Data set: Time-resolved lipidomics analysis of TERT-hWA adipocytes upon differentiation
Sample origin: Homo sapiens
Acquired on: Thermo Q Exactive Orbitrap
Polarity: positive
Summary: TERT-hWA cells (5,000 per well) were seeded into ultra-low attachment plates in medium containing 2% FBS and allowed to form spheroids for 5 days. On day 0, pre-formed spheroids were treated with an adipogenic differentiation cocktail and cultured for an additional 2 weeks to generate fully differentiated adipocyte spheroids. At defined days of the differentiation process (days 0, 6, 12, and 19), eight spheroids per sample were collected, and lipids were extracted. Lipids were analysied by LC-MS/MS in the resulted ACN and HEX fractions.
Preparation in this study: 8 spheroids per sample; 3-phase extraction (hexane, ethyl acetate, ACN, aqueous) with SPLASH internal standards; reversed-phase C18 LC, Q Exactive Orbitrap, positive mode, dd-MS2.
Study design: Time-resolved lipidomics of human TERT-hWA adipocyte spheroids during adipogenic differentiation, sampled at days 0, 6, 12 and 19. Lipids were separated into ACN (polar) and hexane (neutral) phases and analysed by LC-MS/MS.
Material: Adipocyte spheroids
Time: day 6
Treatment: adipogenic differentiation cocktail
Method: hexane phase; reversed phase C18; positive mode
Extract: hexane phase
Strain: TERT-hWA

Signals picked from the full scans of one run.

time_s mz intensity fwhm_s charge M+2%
1195 295.1519 7.3e4 46 - -
1195 327.1784 5.9e4 43 - -
1195 276.8787 5.3e4 19 - -
1198 615.4881 6.2e4 24 - -
1201 943.7159 2.0e5 16 1 -
1201 587.5491 9.9e4 48 - -
1201 402.3581 6.1e4 16 - -
1201 310.9132 6.0e4 35 - -
1201 514.8762 5.9e4 27 - -
1203 408.9168 7.1e4 51 - -
1203 367.1733 6.0e4 16 - -
1206 393.2979 2.0e5 48 1 -
1206 731.5987 1.1e5 11 - -
1206 349.0603 7.9e4 40 - -
1206 260.1939 6.3e4 54 - -
1206 332.9160 5.7e4 24 - -
1209 348.9904 1.2e5 51 - -
1209 907.7149 9.5e4 16 - -
1209 732.6013 9.3e4 13 - -
1209 293.1731 8.2e4 576 - -
1209 429.2614 7.5e4 51 - -
1209 377.3266 6.2e4 19 - -
1209 331.2232 5.8e4 29 - -
1209 400.8278 5.7e4 21 - -
1211 971.7478 2.2e5 19 1 -
1211 553.4602 2.1e5 38 1 -
1211 255.0589 2.1e5 46 - -
1211 441.2981 1.9e5 51 - -
1211 682.8070 1.3e5 959 - -
1211 548.8289 1.2e5 921 - -
1211 829.6697 1.2e5 21 - -
1211 559.5180 1.1e5 59 - -
1211 284.9935 9.1e4 236 - -
1211 327.1417 9.1e4 48 - -
1211 329.1575 8.7e4 423 - -
1211 311.2561 8.6e4 67 - -
1211 285.1312 8.2e4 442 - -
1211 301.9006 7.5e4 48 - -
1211 391.1077 6.0e4 27 - -
1211 309.1677 5.9e4 21 - -
1211 295.1155 5.6e4 21 - -
1214 815.7848 1.5e5 13 - -
1214 384.2080 9.9e4 445 - -
1214 469.3298 6.8e4 29 - -
1214 752.7921 6.7e4 57 - -
1214 339.1417 6.6e4 35 - -
1214 369.1889 6.4e4 54 - -
1217 1128.8025 1.2e5 24 1 -
1217 917.7562 1.0e5 21 - -
1217 325.1627 7.5e4 429 - -
1217 265.1426 5.5e4 13 - -
1219 1131.8211 7.4e4 27 - -
1219 258.1703 6.5e4 24 - -
1222 306.2428 9.1e4 878 - -
1222 338.2690 7.6e4 132 - -
1222 381.1889 6.3e4 35 - -
1225 916.8330 1.9e5 19 1 -
1225 782.7237 1.9e5 16 1 -
1225 990.8720 1.4e5 16 1 -
1225 976.8313 1.3e5 46 1 -
1225 1083.7022 9.7e4 11 - -
1225 937.7001 9.4e4 11 - -
1225 366.2641 8.4e4 222 - -
1225 1015.7149 8.3e4 11 - -
1225 385.1840 7.4e4 48 - -
1225 346.2226 7.3e4 600 - -
1225 979.8456 6.0e4 13 - -
1225 368.2922 5.6e4 24 - -
1225 774.2729 5.3e4 37 - -
1227 874.8566 2.2e5 16 1 -
1227 260.1496 7.4e4 439 - -
1230 908.7672 8.3e4 16 - -
1230 332.9992 7.0e4 62 - -
1233 938.8173 1.5e5 35 1 -
1233 938.7012 8.8e4 22 - -
1233 278.1317 6.9e4 46 - -
1233 319.2844 6.6e4 32 - -
1235 964.8554 2.6e5 19 1 -
1235 891.8186 2.4e5 43 - -
1235 989.6990 2.1e5 14 1 -
1235 911.6836 1.9e5 14 1 -
1235 584.4741 1.8e5 824 - -
1235 831.7427 1.7e5 16 - -
1235 1057.6882 1.7e5 14 - -
1235 984.8940 8.1e4 13 - -
1235 973.7442 6.4e4 16 - -
1238 388.2545 7.6e4 118 - -
1238 299.2581 6.6e4 94 - -
1241 577.5192 1.5e5 19 - -
1241 892.7129 1.3e5 11 - -
1241 560.4233 8.1e4 196 - -
1243 945.8749 2.8e5 32 1 -
1243 856.8225 2.7e5 16 - -
1243 523.4723 2.3e5 14 - -
1243 827.7875 2.2e5 14 - -
1243 970.7270 2.1e5 16 - -
1243 1038.7171 1.7e5 16 - -
1243 420.2595 6.0e4 27 - -
1246 1186.8789 8.6e4 11 1 -
1249 892.8319 2.5e5 16 1 -
